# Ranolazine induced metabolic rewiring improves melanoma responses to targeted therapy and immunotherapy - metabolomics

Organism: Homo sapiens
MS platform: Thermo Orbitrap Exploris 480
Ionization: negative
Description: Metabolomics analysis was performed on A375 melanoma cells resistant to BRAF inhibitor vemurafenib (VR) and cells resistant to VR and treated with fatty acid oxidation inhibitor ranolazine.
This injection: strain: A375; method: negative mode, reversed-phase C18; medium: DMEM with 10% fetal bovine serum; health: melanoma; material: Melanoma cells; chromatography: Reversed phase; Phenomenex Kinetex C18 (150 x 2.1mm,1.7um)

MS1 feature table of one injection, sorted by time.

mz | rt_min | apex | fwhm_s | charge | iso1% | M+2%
915.596 | 3.77 | 8.1e4 | 2 | - | - | -
240.081 | 3.77 | 8.0e4 | 5 | - | - | -
297.244 | 3.77 | 8.0e4 | 7 | - | - | -
247.082 | 3.77 | 7.9e4 | 3 | - | - | -
200.986 | 3.77 | 7.6e4 | 3 | - | - | -
159.030 | 3.77 | 7.6e4 | 7 | - | - | -
170.007 | 3.77 | 7.6e4 | 3 | - | - | -
222.125 | 3.77 | 7.5e4 | 7 | - | - | -
735.519 | 3.77 | 7.5e4 | 3 | - | - | -
383.317 | 3.77 | 7.4e4 | 3 | - | - | -
259.155 | 3.77 | 7.1e4 | 2 | - | - | -
201.040 | 3.77 | 7.1e4 | 3 | - | - | -
127.076 | 3.77 | 7.0e4 | 3 | - | - | -
423.306 | 3.77 | 7.0e4 | 2 | - | - | -
597.368 | 3.77 | 6.8e4 | 3 | - | - | -
247.119 | 3.77 | 6.7e4 | 3 | - | - | -
183.066 | 3.77 | 6.6e4 | 4 | - | - | -
210.008 | 3.77 | 6.5e4 | 1 | - | - | -
547.422 | 3.77 | 6.4e4 | 4 | - | - | -
257.067 | 3.77 | 6.3e4 | 2 | - | - | -
299.150 | 3.77 | 6.3e4 | 2 | - | - | -
669.299 | 3.77 | 5.8e4 | 12 | - | - | -
262.093 | 3.77 | 5.6e4 | 2 | - | - | -
287.150 | 3.77 | 5.4e4 | 4 | - | - | -
211.061 | 3.77 | 5.4e4 | 5 | - | - | -
343.267 | 3.77 | 5.3e4 | 3 | - | - | -
742.540 | 3.77 | 5.7e5 | 3 | 1 | 40 | 8
764.524 | 3.77 | 5.0e5 | 3 | 1 | 62 | -
375.082 | 3.77 | 5.0e5 | 1 | - | - | -
403.307 | 3.77 | 4.8e5 | 4 | 1 | 28 | -
774.529 | 3.77 | 4.5e5 | 2 | 1 | 49 | -
714.508 | 3.77 | 4.4e5 | 3 | 1 | 40 | -
746.514 | 3.77 | 3.8e5 | 3 | - | - | -
812.546 | 3.77 | 3.7e5 | 2 | 1 | 50 | -
131.035 | 3.77 | 3.6e5 | 4 | - | - | -
701.594 | 3.77 | 3.5e5 | 5 | 1 | 50 | -
161.046 | 3.77 | 3.4e5 | 19 | - | - | -
473.385 | 3.77 | 3.3e5 | 4 | 1 | 33 | -
75.009 | 3.77 | 3.2e5 | 4 | - | - | -
159.066 | 3.77 | 3.0e5 | 4 | - | - | -
792.556 | 3.77 | 2.9e5 | 3 | 1 | 47 | -
470.152 | 3.77 | 2.7e5 | 2 | - | - | -
448.111 | 3.77 | 2.2e5 | 1 | - | - | -
775.550 | 3.77 | 2.1e5 | 2 | 1 | 32 | -
861.550 | 3.77 | 2.1e5 | 2 | 1 | 63 | -
116.035 | 3.77 | 2.0e5 | 2 | - | - | -
738.508 | 3.77 | 2.0e5 | 3 | 1 | 52 | -
808.513 | 3.77 | 2.0e5 | 2 | 1 | 51 | -
87.617 | 3.77 | 1.9e5 | 1 | - | - | -
227.401 | 3.77 | 1.8e5 | 5 | - | - | -
425.185 | 3.77 | 1.8e5 | 5 | - | - | -
201.077 | 3.77 | 1.8e5 | 3 | - | - | -
467.287 | 3.77 | 1.8e5 | 8 | - | - | -
259.119 | 3.77 | 1.8e5 | 4 | - | - | -
772.531 | 3.77 | 1.7e5 | 3 | - | - | -
784.514 | 3.77 | 1.6e5 | 2 | 1 | 40 | -
758.498 | 3.77 | 1.6e5 | 2 | 1 | 48 | 51
728.524 | 3.77 | 1.6e5 | 3 | 1 | 53 | -
219.087 | 3.77 | 1.6e5 | 3 | - | - | -
720.498 | 3.77 | 1.6e5 | 3 | - | - | -
229.108 | 3.77 | 1.5e5 | 3 | - | - | -
217.072 | 3.77 | 1.5e5 | 3 | - | - | -
832.513 | 3.77 | 1.4e5 | 3 | - | - | -
229.072 | 3.77 | 1.3e5 | 3 | - | - | -
170.046 | 3.77 | 1.2e5 | 2 | - | - | -
889.582 | 3.77 | 1.2e5 | 2 | 1 | 56 | -
785.670 | 3.77 | 1.2e5 | 3 | 1 | 72 | -
189.040 | 3.77 | 1.2e5 | 5 | - | - | -
403.325 | 3.77 | 1.1e5 | 3 | - | - | -
698.513 | 3.77 | 1.1e5 | 3 | - | - | -
816.577 | 3.77 | 1.1e5 | 2 | 1 | 63 | -
672.498 | 3.77 | 1.1e5 | 4 | - | - | -
189.077 | 3.77 | 1.0e5 | 4 | - | - | -
231.124 | 3.77 | 1.0e5 | 3 | - | - | -
243.124 | 3.77 | 1.0e5 | 4 | - | - | -
824.545 | 3.77 | 9.8e4 | 3 | - | - | -
732.482 | 3.77 | 9.7e4 | 2 | - | - | -
850.560 | 3.77 | 9.4e4 | 3 | 1 | 63 | -
800.545 | 3.77 | 9.1e4 | 2 | - | - | -
202.047 | 3.77 | 9.1e4 | 1 | - | - | -
203.093 | 3.77 | 9.0e4 | 4 | - | - | -
315.145 | 3.77 | 8.9e4 | 4 | - | - | -
93.001 | 3.77 | 8.8e4 | 5 | - | - | -
317.124 | 3.77 | 8.8e4 | 3 | - | - | -
822.529 | 3.77 | 8.7e4 | 2 | - | - | -
842.593 | 3.77 | 8.6e4 | 2 | - | - | -
306.197 | 3.77 | 8.3e4 | 4 | - | - | -
227.093 | 3.77 | 8.3e4 | 4 | - | - | -
913.581 | 3.77 | 8.2e4 | 2 | - | - | -
87.393 | 3.77 | 8.0e4 | 2 | - | - | -
241.108 | 3.77 | 7.9e4 | 4 | - | - | -
802.561 | 3.77 | 7.8e4 | 2 | 1 | 58 | -
607.422 | 3.77 | 7.6e4 | 2 | - | - | -
570.466 | 3.77 | 7.4e4 | 3 | - | - | -
796.512 | 3.77 | 7.2e4 | 2 | - | - | -
611.384 | 3.77 | 6.9e4 | 6 | - | - | -
87.728 | 3.77 | 6.8e4 | 2 | - | - | -
303.109 | 3.77 | 6.7e4 | 3 | - | - | -
213.017 | 3.77 | 6.6e4 | 4 | - | - | -
233.067 | 3.77 | 6.4e4 | 4 | - | - | -
85.171 | 3.77 | 6.1e4 | 2 | - | - | -
736.492 | 3.77 | 5.5e4 | 3 | - | - | -
231.051 | 3.77 | 5.3e4 | 5 | - | - | -
244.083 | 3.77 | 5.3e4 | 2 | - | - | -
113.061 | 3.77 | 5.2e4 | 4 | - | - | -
859.532 | 3.77 | 5.2e4 | 2 | - | - | -
308.099 | 3.78 | 5.7e5 | 2 | 1 | 21 | -
160.936 | 3.78 | 4.3e5 | 2 | - | - | -
227.399 | 3.78 | 2.7e5 | 4 | - | - | -
617.482 | 3.78 | 1.9e5 | 4 | 1 | 35 | -
449.295 | 3.78 | 1.7e5 | 3 | - | - | -
688.492 | 3.78 | 1.6e5 | 3 | 1 | 52 | -
171.048 | 3.78 | 1.3e5 | 10 | - | - | -
377.300 | 3.78 | 1.1e5 | 4 | - | - | -
411.170 | 3.78 | 1.0e5 | 3 | - | - | -
813.472 | 3.78 | 9.9e4 | 2 | - | - | -
130.957 | 3.78 | 8.9e4 | 5 | - | - | -
134.047 | 3.78 | 8.5e4 | 4 | - | - | -
702.508 | 3.78 | 8.1e4 | 3 | - | - | -
215.051 | 3.78 | 7.6e4 | 5 | - | - | -
761.955 | 3.78 | 7.5e4 | 2 | - | - | -
366.218 | 3.78 | 7.5e4 | 3 | - | - | -
752.524 | 3.78 | 7.4e4 | 3 | - | - | -
243.160 | 3.78 | 6.9e4 | 2 | - | - | -
189.059 | 3.78 | 6.9e4 | 5 | - | - | -
331.176 | 3.78 | 6.6e4 | 3 | - | - | -
275.114 | 3.78 | 6.0e4 | 4 | - | - | -
229.145 | 3.78 | 5.9e4 | 7 | - | - | -
156.030 | 3.78 | 5.8e4 | 4 | - | - | -
106.041 | 3.78 | 4.2e5 | 1 | - | - | -
641.370 | 3.78 | 3.2e5 | 3 | 1 | 45 | -
445.354 | 3.78 | 3.0e5 | 3 | 1 | 34 | -
579.358 | 3.78 | 1.5e5 | 3 | - | - | -
240.077 | 3.78 | 9.3e4 | 18 | - | - | -
331.140 | 3.78 | 6.1e4 | 5 | - | - | -
299.099 | 3.78 | 3.5e5 | 6 | - | - | -
687.579 | 3.78 | 2.6e5 | 3 | 1 | 47 | -
431.338 | 3.78 | 1.9e5 | 2 | - | - | -
757.915 | 3.78 | 1.3e5 | 2 | 2 | 90 | -
500.278 | 3.78 | 1.0e5 | 3 | - | - | -
377.086 | 3.78 | 8.4e4 | 1 | - | - | -
470.261 | 3.78 | 5.9e4 | 6 | - | - | -
812.970 | 3.78 | 5.9e4 | 1 | - | - | -
194.906 | 3.79 | 7.0e5 | 1 | - | - | -
436.283 | 3.79 | 4.0e5 | 2 | 1 | 20 | -
187.098 | 3.79 | 2.3e5 | 3 | - | - | -
173.082 | 3.79 | 2.2e5 | 3 | - | - | -
759.566 | 3.79 | 2.2e5 | 2 | 1 | 38 | -
208.935 | 3.79 | 2.0e5 | 1 | - | - | -
763.533 | 3.79 | 1.5e5 | 2 | - | - | -
201.113 | 3.79 | 1.1e5 | 6 | - | - | -
185.082 | 3.79 | 9.7e4 | 6 | - | - | -
782.497 | 3.79 | 8.9e4 | 3 | 1 | 47 | -
478.294 | 3.79 | 8.2e4 | 1 | - | - | -
462.299 | 3.79 | 7.9e4 | 3 | - | - | -
524.279 | 3.79 | 7.3e4 | 1 | - | - | -
526.294 | 3.79 | 7.0e4 | 2 | - | - | -
848.543 | 3.79 | 6.6e4 | 3 | - | - | -
199.098 | 3.79 | 5.9e4 | 6 | - | - | -
136.991 | 3.79 | 5.8e4 | 4 | - | - | -
245.139 | 3.79 | 5.2e4 | 2 | - | - | -
719.535 | 3.79 | 5.0e4 | 1 | - | - | -
180.924 | 3.79 | 5.7e5 | 1 | - | - | -
132.868 | 3.79 | 2.9e5 | 4 | - | - | -
482.255 | 3.79 | 2.4e5 | 3 | 2 | 53 | -
182.922 | 3.79 | 2.1e5 | 1 | - | - | -
134.865 | 3.79 | 1.3e5 | 1 | - | - | -
733.550 | 3.79 | 1.1e5 | 3 | - | - | -
134.866 | 3.79 | 8.8e4 | 5 | - | - | -
736.513 | 3.79 | 8.6e4 | 1 | 1 | 50 | -
232.925 | 3.79 | 8.6e4 | 2 | - | - | -
184.919 | 3.79 | 8.2e4 | 2 | - | - | -
818.592 | 3.79 | 7.9e4 | 2 | - | - | -
136.863 | 3.79 | 7.6e4 | 3 | - | - | -
858.527 | 3.79 | 7.3e4 | 2 | - | - | -
241.075 | 3.79 | 6.4e4 | 15 | - | - | -
215.033 | 3.79 | 5.2e4 | 2 | - | - | -
157.123 | 3.80 | 7.0e5 | 2 | - | - | -
123.902 | 3.80 | 4.1e5 | 4 | - | - | -
102.957 | 3.80 | 1.6e5 | 2 | - | - | -
100.934 | 3.80 | 1.4e5 | 3 | - | - | -
125.899 | 3.80 | 1.1e5 | 4 | - | - | -
179.056 | 3.80 | 1.0e5 | 15 | - | - | -
745.550 | 3.80 | 5.8e4 | 3 | - | - | -
387.026 | 3.80 | 6.3e5 | 1 | - | - | -
373.011 | 3.80 | 5.9e5 | 1 | - | - | -
209.004 | 3.80 | 5.0e5 | 1 | - | - | -
263.097 | 3.80 | 3.5e5 | 1 | - | - | -
276.992 | 3.80 | 3.1e5 | 1 | - | - | -
455.014 | 3.80 | 2.9e5 | 1 | - | - | -
358.995 | 3.80 | 2.9e5 | 1 | - | - | -
234.976 | 3.80 | 2.4e5 | 1 | - | - | -
129.976 | 3.80 | 2.4e5 | 1 | - | - | -
469.029 | 3.80 | 2.2e5 | 1 | - | - | -
440.998 | 3.80 | 2.0e5 | 1 | - | - | -
344.979 | 3.80 | 1.3e5 | 2 | - | - | -
143.991 | 3.80 | 1.1e5 | 1 | - | - | -
426.982 | 3.80 | 1.1e5 | 1 | - | - | -
262.976 | 3.80 | 1.0e5 | 1 | - | - | -
171.028 | 3.80 | 8.2e4 | 1 | - | - | -
174.002 | 3.80 | 7.5e4 | 1 | - | - | -
129.056 | 3.81 | 2.9e5 | 46 | - | - | -
156.991 | 3.81 | 2.6e5 | 2 | - | - | -
235.974 | 3.81 | 1.2e5 | 1 | - | - | -
236.971 | 3.81 | 9.2e4 | 1 | - | - | -
124.002 | 3.81 | 6.1e4 | 1 | - | - | -
403.140 | 3.81 | 5.5e4 | 2 | - | - | -
146.966 | 3.81 | 4.9e5 | 2 | - | - | -
157.087 | 3.81 | 2.2e5 | 57 | - | - | -
119.035 | 3.81 | 1.7e5 | 14 | - | - | -
168.003 | 3.81 | 1.6e5 | 2 | - | - | -
159.103 | 3.81 | 5.3e4 | 4 | - | - | -
145.051 | 3.82 | 2.6e5 | 6 | - | - | -
115.040 | 3.82 | 2.5e5 | 36 | - | - | -
199.897 | 3.82 | 1.9e5 | 1 | - | - | -
118.924 | 3.82 | 1.4e5 | 1 | - | - | -
200.945 | 3.82 | 6.6e4 | 3 | - | - | -
481.247 | 3.82 | 5.5e4 | 3 | - | - | -
96.960 | 3.82 | 6.6e5 | 2 | - | - | -
272.883 | 3.82 | 2.5e5 | 1 | - | - | -
274.879 | 3.82 | 2.4e5 | 1 | - | - | -
171.958 | 3.82 | 2.4e5 | 5 | - | - | -
200.893 | 3.82 | 2.0e5 | 1 | - | - | -
174.954 | 3.82 | 1.3e5 | 1 | - | - | -
514.673 | 3.82 | 1.2e5 | 2 | 2 | 63 | -
197.902 | 3.82 | 1.1e5 | 2 | 1 | 17 | -
173.956 | 3.82 | 1.1e5 | 3 | - | - | -
243.160 | 3.82 | 8.9e4 | 1 | - | - | -
242.176 | 3.82 | 7.8e4 | 2 | - | - | -
212.926 | 3.82 | 7.1e4 | 1 | - | - | -
180.941 | 3.82 | 5.3e4 | 1 | - | - | -
276.875 | 3.83 | 4.8e5 | 1 | - | - | -
176.949 | 3.83 | 2.1e5 | 2 | - | - | -
125.900 | 3.83 | 1.4e5 | 4 | - | - | -
127.040 | 3.83 | 1.3e5 | 3 | - | - | -
275.054 | 3.83 | 1.1e5 | 4 | - | - | -
236.916 | 3.83 | 1.1e5 | 1 | - | - | -
277.874 | 3.83 | 1.0e5 | 1 | - | - | -
525.665 | 3.83 | 9.3e4 | 2 | 2 | 50 | -
501.666 | 3.83 | 7.8e4 | 2 | - | - | -
352.856 | 3.83 | 7.3e4 | 1 | - | - | -
354.852 | 3.83 | 7.0e4 | 1 | - | - | -
162.931 | 3.83 | 6.5e4 | 1 | - | - | -
178.945 | 3.83 | 6.2e4 | 3 | - | - | -
122.970 | 3.83 | 5.4e4 | 1 | - | - | -
278.871 | 3.83 | 5.4e4 | 1 | - | - | -
114.936 | 3.83 | 4.3e5 | 10 | - | - | -
98.972 | 3.83 | 1.9e5 | 4 | - | - | -
103.004 | 3.83 | 1.7e5 | 7 | - | - | -
238.912 | 3.83 | 1.2e5 | 2 | - | - | -
147.947 | 3.83 | 1.1e5 | 5 | - | - | -
127.897 | 3.83 | 5.8e4 | 2 | - | - | -
149.945 | 3.83 | 5.1e4 | 5 | - | - | -
285.207 | 3.83 | 5.1e4 | 2 | - | - | -
213.150 | 3.83 | 9.1e4 | 2 | - | - | -
96.976 | 3.84 | 1.1e5 | 3 | - | - | -
165.019 | 3.84 | 6.8e4 | 7 | - | - | -
205.072 | 3.84 | 5.8e4 | 6 | - | - | -
92.928 | 3.84 | 5.5e4 | 3 | - | - | -
311.169 | 3.84 | 5.2e4 | 2 | - | - | -
313.239 | 3.84 | 5.5e4 | 2 | - | - | -
101.024 | 3.85 | 2.8e5 | 11 | - | - | -
143.108 | 3.85 | 1.9e5 | 36 | - | - | -
221.067 | 3.85 | 7.0e4 | 22 | - | - | -
130.931 | 3.85 | 6.8e4 | 9 | - | - | -
88.988 | 3.86 | 1.7e5 | 11 | - | - | -
174.947 | 3.87 | 5.6e4 | 17 | - | - | -
78.959 | 3.87 | 1.2e5 | 19 | - | - | -
118.927 | 3.87 | 9.3e4 | 4 | - | - | -
222.937 | 3.87 | 5.5e4 | 11 | - | - | -
171.139 | 3.88 | 2.8e5 | 25 | 1 | 11 | -
260.976 | 3.88 | 5.5e4 | 17 | - | - | -
127.040 | 3.89 | 8.8e4 | 9 | - | - | -
117.929 | 3.90 | 4.1e5 | 20 | - | - | -
176.936 | 3.90 | 5.8e4 | 15 | - | - | -
94.981 | 3.90 | 4.3e5 | 5 | - | - | -
178.973 | 3.91 | 1.0e5 | 21 | - | - | -
220.914 | 3.92 | 9.0e4 | 18 | - | - | -
273.883 | 3.92 | 8.4e4 | 17 | - | - | -
176.895 | 3.92 | 8.1e4 | 20 | - | - | -
137.892 | 3.92 | 5.5e4 | 5 | - | - | -
195.906 | 3.93 | 6.1e5 | 15 | - | - | -
136.892 | 3.93 | 4.8e5 | 8 | - | - | -
272.883 | 3.93 | 4.6e5 | 17 | - | - | -
173.046 | 3.93 | 3.0e5 | 13 | 1 | 9 | -
192.911 | 3.93 | 2.2e5 | 20 | - | - | -
135.895 | 3.93 | 1.7e5 | 7 | - | - | -
129.019 | 3.93 | 1.4e5 | 14 | - | - | -
132.900 | 3.93 | 6.5e4 | 8 | - | - | -
118.927 | 3.93 | 1.1e5 | 18 | - | - | -
282.958 | 3.93 | 8.8e4 | 17 | - | - | -
157.123 | 3.94 | 6.9e5 | 9 | - | - | -
114.934 | 3.94 | 2.0e5 | 21 | - | - | -
196.910 | 3.95 | 5.5e4 | 14 | - | - | -
196.904 | 3.96 | 5.1e4 | 7 | - | - | -
161.100 | 3.96 | 9.3e4 | 13 | - | - | -
156.921 | 3.98 | 5.2e4 | 19 | - | - | -
85.029 | 3.99 | 9.4e4 | 5 | - | - | -
85.029 | 4.00 | 6.9e4 | 1 | - | - | -
85.029 | 4.02 | 8.1e4 | 3 | - | - | -
227.400 | 4.03 | 5.9e4 | 5 | - | - | -
94.981 | 4.03 | 5.4e5 | 7 | - | - | -
216.854 | 4.03 | 8.0e4 | 14 | - | - | -
127.040 | 4.06 | 7.6e4 | 1 | - | - | -
129.019 | 4.06 | 8.3e4 | 4 | - | - | -
94.981 | 4.07 | 4.9e5 | 16 | - | - | -
115.051 | 4.07 | 2.0e5 | 15 | - | - | -
85.029 | 4.07 | 7.1e4 | 1 | - | - | -
157.123 | 4.08 | 6.9e5 | 5 | - | - | -
101.024 | 4.08 | 3.4e5 | 12 | - | - | -
156.895 | 4.08 | 1.9e5 | 8 | - | - | -
113.024 | 4.09 | 1.0e5 | 22 | - | - | -
156.895 | 4.11 | 2.2e5 | 2 | - | - | -
181.009 | 4.11 | 1.5e5 | 17 | - | - | -
173.046 | 4.12 | 1.8e5 | 13 | - | - | -
101.024 | 4.13 | 3.5e5 | 2 | - | - | -
352.945 | 4.13 | 1.3e5 | 9 | - | - | -
204.971 | 4.14 | 3.0e5 | 10 | - | - | -
109.041 | 4.14 | 1.6e5 | 6 | - | - | -
376.907 | 4.14 | 8.6e4 | 8 | - | - | -
181.009 | 4.14 | 2.6e5 | 2 | - | - | -
246.981 | 4.14 | 2.2e5 | 9 | - | - | -
286.974 | 4.14 | 1.5e5 | 8 | - | - | -
328.984 | 4.14 | 7.2e4 | 7 | - | - | -
368.977 | 4.14 | 6.9e4 | 7 | - | - | -
182.989 | 4.14 | 6.7e4 | 11 | - | - | -
188.939 | 4.14 | 5.5e4 | 8 | - | - | -
338.930 | 4.14 | 5.0e4 | 7 | - | - | -
96.970 | 4.14 | 4.7e5 | 4 | - | - | -
270.942 | 4.14 | 1.7e5 | 9 | - | - | -
176.984 | 4.14 | 1.5e5 | 9 | - | - | -
458.910 | 4.14 | 6.9e4 | 8 | - | - | -
272.958 | 4.14 | 5.5e4 | 8 | - | - | -
157.123 | 4.15 | 6.9e5 | 4 | - | - | -
99.006 | 4.15 | 5.5e5 | 10 | - | - | -
195.906 | 4.15 | 3.8e5 | 12 | - | - | -
84.991 | 4.15 | 1.5e5 | 11 | - | - | -
310.935 | 4.15 | 1.3e5 | 8 | - | - | -
162.960 | 4.15 | 1.2e5 | 10 | - | - | -
100.986 | 4.15 | 1.2e5 | 22 | - | - | -
232.966 | 4.15 | 1.1e5 | 6 | - | - | -
223.020 | 4.15 | 8.5e4 | 5 | - | - | -
190.955 | 4.15 | 6.4e4 | 7 | - | - | -
416.899 | 4.15 | 5.8e4 | 7 | - | - | -
166.994 | 4.15 | 1.2e5 | 10 | - | - | -
228.932 | 4.15 | 1.0e5 | 8 | - | - | -
434.949 | 4.15 | 6.7e4 | 7 | - | - | -
101.024 | 4.16 | 3.2e5 | 2 | - | - | -
117.929 | 4.16 | 2.5e5 | 2 | - | - | -
392.938 | 4.16 | 9.1e4 | 8 | - | - | -
227.401 | 4.17 | 5.7e4 | 5 | - | - | -
115.051 | 4.17 | 2.4e5 | 4 | - | - | -
106.041 | 4.18 | 4.2e5 | 6 | - | - | -
85.030 | 4.19 | 7.6e4 | 10 | - | - | -
101.024 | 4.19 | 3.3e5 | 5 | - | - | -
156.895 | 4.19 | 2.5e5 | 5 | - | - | -
113.024 | 4.20 | 9.0e4 | 9 | - | - | -
96.970 | 4.21 | 4.1e5 | 15 | - | - | -
121.030 | 4.21 | 2.3e5 | 32 | - | - | -
127.040 | 4.21 | 8.9e4 | 15 | - | - | -
129.019 | 4.21 | 7.3e4 | 12 | - | - | -
162.893 | 4.22 | 4.7e5 | 17 | - | - | -
159.894 | 4.22 | 3.0e5 | 41 | - | - | -
68.014 | 4.22 | 2.4e5 | 7 | - | - | -
227.399 | 4.23 | 5.7e4 | 3 | - | - | -
240.871 | 4.24 | 2.0e5 | 18 | - | - | -
115.051 | 4.25 | 2.6e5 | 4 | - | - | -
68.014 | 4.26 | 3.4e5 | 8 | - | - | -
164.896 | 4.26 | 1.9e5 | 36 | - | - | -
95.025 | 4.26 | 1.5e5 | 33 | - | - | -
122.036 | 4.26 | 6.9e4 | 25 | - | - | -
161.894 | 4.27 | 1.8e5 | 19 | - | - | -
89.024 | 4.27 | 4.9e5 | 12 | - | - | -
160.893 | 4.27 | 3.2e5 | 43 | - | - | -
97.041 | 4.28 | 2.0e5 | 11 | 1 | 5 | -
86.025 | 4.28 | 1.8e5 | 14 | - | - | -
158.893 | 4.28 | 1.7e5 | 40 | - | - | -
91.030 | 4.28 | 1.1e5 | 32 | - | - | -
85.029 | 4.29 | 6.3e4 | 1 | - | - | -
121.030 | 4.29 | 2.2e5 | 4 | - | - | -
97.041 | 4.29 | 2.0e5 | 5 | 1 | 5 | -
86.025 | 4.31 | 1.7e5 | 2 | - | - | -
237.871 | 4.31 | 1.6e5 | 46 | - | - | -
239.871 | 4.31 | 9.3e4 | 43 | - | - | -
113.024 | 4.32 | 8.9e4 | 4 | - | - | -
162.893 | 4.32 | 4.3e5 | 1 | - | - | -
101.024 | 4.32 | 3.3e5 | 8 | - | - | -
156.895 | 4.33 | 2.5e5 | 7 | - | - | -
86.025 | 4.33 | 1.8e5 | 2 | - | - | -
113.024 | 4.33 | 9.7e4 | 4 | - | - | -
269.861 | 4.34 | 5.0e4 | 41 | - | - | -
157.123 | 4.35 | 6.6e5 | 17 | - | - | -
173.046 | 4.36 | 1.4e5 | 12 | - | - | -
240.871 | 4.36 | 2.3e5 | 31 | - | - | -
242.873 | 4.37 | 9.3e4 | 45 | - | - | -
236.870 | 4.37 | 8.5e4 | 47 | - | - | -
86.025 | 4.37 | 1.8e5 | 4 | - | - | -
143.108 | 4.41 | 1.9e5 | 4 | - | - | -
129.019 | 4.41 | 7.1e4 | 12 | - | - | -
89.024 | 4.42 | 5.0e5 | 27 | - | - | -
